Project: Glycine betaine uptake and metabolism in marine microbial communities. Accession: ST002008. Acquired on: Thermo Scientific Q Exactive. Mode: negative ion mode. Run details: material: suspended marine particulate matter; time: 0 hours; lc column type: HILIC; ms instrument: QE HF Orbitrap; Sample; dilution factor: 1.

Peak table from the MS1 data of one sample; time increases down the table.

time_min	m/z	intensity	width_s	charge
19.73	337.9066	2.1e5	39	-
19.73	123.0190	1.1e5	19	-
19.75	256.9112	1.6e5	16	-
19.75	304.9205	8.5e4	9	-
19.78	274.9096	1.3e5	10	-
19.78	138.0299	1.3e5	9	-
19.78	114.9352	1.3e5	49	-
19.79	272.9245	2.0e5	78	-
19.79	80.0105	1.6e5	43	-
19.79	191.0570	1.3e5	17	-
19.79	108.0556	1.3e5	8	-
19.81	112.9981	1.1e5	17	-
19.86	60.9732	1.3e5	8	-
19.86	108.0385	1.0e5	9	-
19.87	61.9982	2.5e5	10	-
19.87	201.0778	1.9e5	35	-
19.87	184.0623	1.5e5	54	-
19.87	102.0549	1.4e5	8	-
19.90	66.0086	6.0e5	15	-
19.90	107.0240	4.1e5	13	-
19.90	60.9787	2.8e5	21	-
19.90	67.0290	2.1e5	13	-
19.90	69.0082	2.1e5	16	-
19.90	61.0096	1.8e5	8	-
19.90	94.0287	1.5e5	10	-
19.90	84.0192	1.5e5	26	-
19.90	198.9557	1.4e5	12	-
19.90	98.0348	1.4e5	6	-
19.90	127.0503	1.3e5	9	-
19.90	174.0666	1.3e5	7	-
19.90	161.0826	1.3e5	11	-
19.90	245.9140	1.2e5	10	-
19.92	203.0934	1.3e5	11	-
19.92	107.0372	1.2e5	8	-
19.92	191.0570	1.1e5	8	-
19.93	196.0623	7.8e4	11	-
19.95	227.9414	2.4e5	31	-
19.95	135.0303	1.0e5	15	-
19.97	248.9226	1.4e5	9	-
19.98	90.0086	3.2e5	50	-
19.98	120.0193	1.7e5	9	-
19.98	150.0301	1.6e5	16	-
19.98	110.0430	1.4e5	8	-
19.98	100.0030	1.4e5	9	-
20.00	105.9347	1.3e5	12	-
20.01	140.0457	1.9e5	32	-
20.03	60.8696	6.5e5	18	-
20.03	89.0232	1.5e5	10	-
20.03	134.0715	1.4e5	11	-
20.04	322.9186	1.1e5	11	-
20.06	118.0400	5.9e5	19	-
20.06	61.0359	3.5e5	43	-
20.06	61.0036	2.3e5	15	-
20.06	89.0134	1.7e5	15	-
20.06	210.0783	1.1e5	8	-
20.08	171.1384	1.5e5	63	-
20.09	94.0286	1.4e5	10	-
20.09	80.0106	1.2e5	21	-
20.11	96.0556	1.8e5	20	-
20.11	146.0351	1.8e5	16	-
20.11	222.9147	1.5e5	9	-
20.11	114.9352	1.1e5	8	-
20.11	203.9284	1.1e5	12	-
20.15	253.9027	1.6e5	23	-
20.17	61.0271	2.7e5	20	-
20.17	280.9058	1.9e5	119	-
20.17	129.0911	1.7e5	20	-
20.19	89.0232	7.3e4	6	-
20.20	132.9834	5.2e5	51	-
20.20	76.9902	4.0e5	315	-
20.20	188.9539	1.8e5	77	-
20.20	228.0889	1.1e5	21	-
20.20	100.0029	1.1e5	6	-
20.20	198.9557	9.9e4	11	-
20.22	135.9442	1.5e5	20	-
20.22	101.0233	1.5e5	23	-
20.22	160.0622	9.0e4	8	-
20.22	101.0344	8.9e4	6	-
20.23	164.0821	1.1e5	15	-
20.25	215.0739	2.0e5	31	-
20.27	135.0304	1.1e5	6	-
20.27	151.0504	9.3e4	6	-
20.28	61.0167	5.6e5	8	-
20.28	110.0349	4.8e5	5	-
20.28	189.0776	3.7e5	27	-
20.28	140.0457	2.2e5	8	-
20.28	193.0726	1.8e5	14	-
20.28	138.0300	1.6e5	28	-
20.28	139.0503	1.5e5	6	-
20.28	94.0287	1.4e5	8	-
20.31	164.0458	2.2e5	82	-
20.31	150.0300	1.9e5	22	-
20.31	205.0729	1.5e5	16	-
20.31	245.9138	1.3e5	9	-
20.31	174.9737	9.7e4	10	-
20.34	188.0573	1.0e5	9	-
20.36	133.0591	1.3e5	15	-
20.36	129.0911	1.1e5	6	-
20.38	116.0244	2.1e5	19	-
20.38	191.0569	1.7e5	36	-
20.38	72.0079	1.7e5	45	-
20.41	111.0553	3.9e5	12	-
20.41	111.0189	2.5e5	14	-
20.42	134.0350	6.3e5	26	-
20.42	107.0240	5.3e5	7	-
20.42	124.0506	3.9e5	13	-
20.42	69.0082	2.1e5	8	-
20.42	113.0345	2.1e5	25	-
20.42	139.0503	1.4e5	10	-
20.44	203.0935	1.3e5	7	-
20.44	129.0295	1.0e5	8	-
20.45	232.9242	9.2e4	8	-
20.47	123.0190	2.0e5	35	-
20.47	151.0505	1.3e5	11	-
20.47	164.0821	1.1e5	8	-
20.47	112.9981	1.0e5	12	-
20.49	112.9845	1.5e5	13	-
20.49	135.0555	1.3e5	12	-
20.49	210.0782	1.2e5	9	-
20.50	61.0026	3.8e5	9	-
20.50	203.9286	9.1e4	5	-
20.52	178.0616	1.5e5	14	-
20.52	179.0568	1.2e5	25	-
20.53	100.0393	1.7e5	36	-
20.53	133.9841	1.4e5	52	-
20.55	61.0269	2.9e5	7	-
20.55	60.9573	2.3e5	6	-
20.55	165.0774	1.7e5	15	-
20.55	214.0806	1.3e5	17	-
20.55	174.0667	1.3e5	9	-
20.55	134.0714	1.0e5	5	-
20.58	304.9208	1.5e5	14	-
20.58	85.0283	1.1e5	11	-
20.58	165.0186	9.0e4	16	-
20.60	248.9226	1.4e5	7	-
20.60	157.0115	1.4e5	12	-
20.60	249.9702	1.0e5	8	-
20.63	60.9742	2.0e5	12	-
20.64	140.0456	2.5e5	6	-
20.64	216.0889	1.6e5	16	-
20.64	110.0430	1.6e5	52	-
20.64	203.0934	1.5e5	8	-
20.64	228.0890	1.2e5	9	-
20.64	105.9348	9.3e4	12	-
20.67	227.9433	1.9e5	37	-
20.67	138.0187	1.3e5	16	-
20.69	274.9225	9.8e4	9	-
20.71	61.0173	5.5e5	10	-
20.71	61.0167	4.4e5	14	-
20.71	117.0186	1.4e5	32	-
20.74	108.0192	4.4e5	17	-
20.74	67.0290	1.9e5	9	-
20.74	108.0555	1.4e5	12	-
20.74	165.0775	1.3e5	9	-
20.74	112.0393	1.1e5	8	-
20.74	123.9011	9.9e4	6	-
20.74	176.0460	9.5e4	9	-
20.75	61.0032	2.8e5	14	-
20.75	173.0826	2.1e5	33	-
20.75	256.9111	1.8e5	26	-
20.75	135.0303	1.3e5	13	-
20.75	185.0825	1.3e5	9	-
20.75	76.9868	1.2e5	7	-
20.75	146.0545	1.1e5	6	-
20.75	191.0569	1.0e5	5	-
20.77	172.0622	2.2e5	21	-
20.78	144.0558	2.7e5	52	-
20.78	178.0616	1.8e5	16	-
20.78	89.0134	1.8e5	6	-
20.78	100.0029	1.5e5	10	-
20.78	191.0934	1.4e5	20	-
20.78	204.0889	1.1e5	6	-
20.78	225.0893	1.0e5	6	-
20.78	112.9982	9.0e4	14	-
20.80	61.0270	3.0e5	17	-
20.80	161.0825	1.1e5	11	-
20.83	248.9224	1.9e5	10	-
20.83	61.9985	1.8e5	4	-
20.83	69.0082	1.8e5	9	-
20.83	139.0503	1.6e5	16	-
20.83	135.9442	1.4e5	23	-
20.85	114.9352	1.1e5	38	-
20.85	198.9558	1.0e5	7	-
20.85	249.9703	8.6e4	12	-
20.86	61.0043	1.9e5	7	-
20.86	214.0801	1.4e5	24	-
20.86	304.9206	1.4e5	14	-
20.86	232.9241	8.6e4	9	-
20.88	60.9802	2.7e5	6	-
20.88	205.1594	1.7e5	59	-
20.89	188.9538	1.6e5	65	-
20.89	322.9190	8.6e4	8	-
20.91	61.0037	2.9e5	6	-
20.91	60.9742	1.3e5	8	-
20.91	222.9147	1.1e5	21	-
20.93	61.0166	5.9e5	9	-
20.93	156.0560	1.4e5	15	-
20.93	165.0775	1.2e5	8	-
20.94	159.0669	4.6e5	10	-
20.94	133.0397	3.2e5	6	-
